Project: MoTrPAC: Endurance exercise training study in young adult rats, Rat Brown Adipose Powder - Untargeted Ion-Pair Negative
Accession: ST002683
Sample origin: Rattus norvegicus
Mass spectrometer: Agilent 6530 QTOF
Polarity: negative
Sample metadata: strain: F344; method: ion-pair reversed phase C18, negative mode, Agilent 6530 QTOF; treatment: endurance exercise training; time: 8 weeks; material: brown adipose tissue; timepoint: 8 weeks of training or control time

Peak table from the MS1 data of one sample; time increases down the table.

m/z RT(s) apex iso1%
1131.678 919 3.7e3 65
437.290 919 3.4e3 -
718.353 919 3.2e3 39
382.295 919 3.1e3 -
540.332 920 9.5e3 29
455.411 920 6.0e3 -
806.500 920 5.2e3 -
807.507 920 4.5e3 36
820.518 920 3.6e3 70
950.387 921 6.4e3 46
472.233 921 6.4e3 -
502.375 921 5.0e3 44
381.247 921 4.2e3 -
982.671 921 4.1e3 57
979.697 921 2.4e3 80
505.349 921 2.4e3 -
484.365 922 1.1e4 32
1004.337 922 8.8e3 47
351.221 922 6.9e3 -
487.340 922 5.9e3 30
568.349 922 5.8e3 -
1067.648 922 5.7e3 48
161.093 922 5.0e3 -
569.344 922 4.9e3 -
1152.627 922 3.6e3 52
608.357 922 2.9e3 -
424.343 922 2.9e3 39
352.245 922 2.8e3 -
581.479 922 2.5e3 -
982.209 923 8.4e3 -
1067.186 923 4.7e3 29
742.272 923 4.2e3 35
827.249 923 2.7e3 52
1058.604 924 1.1e4 50
321.211 924 1.0e4 16
1143.581 924 5.7e3 -
966.640 924 4.4e3 -
733.227 925 1.0e4 40
1163.646 925 7.6e3 56
957.595 925 6.6e3 57
818.204 925 6.2e3 32
541.292 925 4.4e3 -
561.301 925 4.3e3 28
1169.596 925 3.8e3 51
979.577 925 3.5e3 -
1075.694 925 3.1e3 49
988.159 925 3.0e3 -
1071.681 925 2.4e3 -
1030.353 926 1.1e4 46
665.340 926 9.4e3 35
662.366 926 7.9e3 36
1084.620 926 7.8e3 53
1189.662 926 5.9e3 59
437.291 926 4.8e3 28
903.182 926 3.9e3 41
566.350 926 2.8e3 42
609.354 926 2.5e3 -
1101.709 926 2.4e3 61
729.386 927 8.6e3 30
774.566 927 5.5e3 64
633.352 927 4.3e3 39
613.288 927 2.6e3 -
630.376 927 2.6e3 -
923.247 928 1.2e4 32
338.195 928 1.1e4 -
1008.223 928 8.2e3 33
395.248 928 7.4e3 29
1093.202 928 5.8e3 31
435.253 928 4.0e3 -
748.550 928 3.5e3 51
821.432 928 3.2e3 -
435.127 928 3.0e3 -
507.442 928 3.0e3 -
457.400 928 2.6e3 -
848.581 929 7.9e3 51
822.567 929 6.3e3 54
1152.163 929 3.9e3 -
677.455 929 3.5e3 -
1178.179 929 3.5e3 43
509.147 929 3.2e3 -
494.213 929 3.1e3 -
315.233 929 2.7e3 -
603.437 929 2.5e3 -
655.472 930 4.7e3 53
1179.631 931 4.4e3 56
1109.185 932 9.3e3 36
1094.652 932 6.6e3 69
439.274 932 6.5e3 36
1194.163 932 6.3e3 40
1120.667 932 4.5e3 61
766.303 932 3.1e3 41
763.326 932 2.6e3 -
483.301 933 5.6e3 -
743.447 933 5.4e3 39
1058.595 933 4.3e3 57
529.434 933 3.6e3 -
640.347 933 2.4e3 -
606.239 934 1.0e4 24
691.216 934 7.5e3 30
576.359 934 4.8e3 38
